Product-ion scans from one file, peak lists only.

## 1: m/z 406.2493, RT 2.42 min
406.2493,1.00
